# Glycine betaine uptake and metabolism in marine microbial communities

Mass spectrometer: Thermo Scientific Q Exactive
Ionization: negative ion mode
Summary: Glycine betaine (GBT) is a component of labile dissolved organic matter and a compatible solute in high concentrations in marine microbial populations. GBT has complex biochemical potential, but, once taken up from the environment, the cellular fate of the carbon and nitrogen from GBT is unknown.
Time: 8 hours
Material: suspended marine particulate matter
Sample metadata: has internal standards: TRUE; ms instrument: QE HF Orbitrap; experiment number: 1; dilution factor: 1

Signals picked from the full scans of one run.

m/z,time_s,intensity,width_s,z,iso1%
256.0956,698,2.4e5,13,-,-
197.0216,698,1.7e5,9,-,-
348.8698,698,1.2e5,22,-,-
129.0911,698,1.1e5,21,-,-
171.0057,699,6.1e5,12,-,-
322.8627,699,1.1e5,8,-,-
61.0039,700,2.6e5,11,-,-
288.8867,700,1.3e5,13,-,-
88.0028,700,1.2e5,22,-,-
188.9538,701,1.6e5,23,-,-
85.0283,701,1.4e5,11,-,-
80.0105,702,1.9e5,10,-,-
214.9334,702,1.4e5,37,-,-
116.9333,702,1.4e5,12,-,-
89.0233,702,1.2e5,11,-,-
61.0272,703,3.0e5,6,-,-
125.0346,703,1.4e5,15,-,-
92.0494,703,1.1e5,26,-,-
145.0610,704,5.1e5,12,-,-
131.0453,704,1.0e5,12,-,-
238.9486,704,9.9e4,6,-,-
146.0714,705,1.5e5,11,-,-
167.0430,705,1.0e5,6,-,-
128.0343,705,8.9e4,7,-,-
280.1040,706,1.7e5,13,-,-
244.9038,706,1.2e5,7,-,-
190.9181,707,9.5e4,12,-,-
138.0662,708,1.4e5,12,-,-
114.0185,708,1.2e5,16,-,-
144.0558,710,1.3e5,8,-,-
331.1150,711,1.8e5,9,-,-
211.0373,713,4.6e5,11,-,-
363.0914,713,2.8e5,19,-,-
352.1462,714,4.8e5,15,-,-
377.0862,714,2.1e5,8,-,-
227.9790,714,2.0e5,19,-,-
391.1236,714,1.3e5,6,-,-
389.1262,715,4.3e5,8,-,-
189.0769,715,2.3e5,9,-,-
107.0240,715,1.8e5,23,-,-
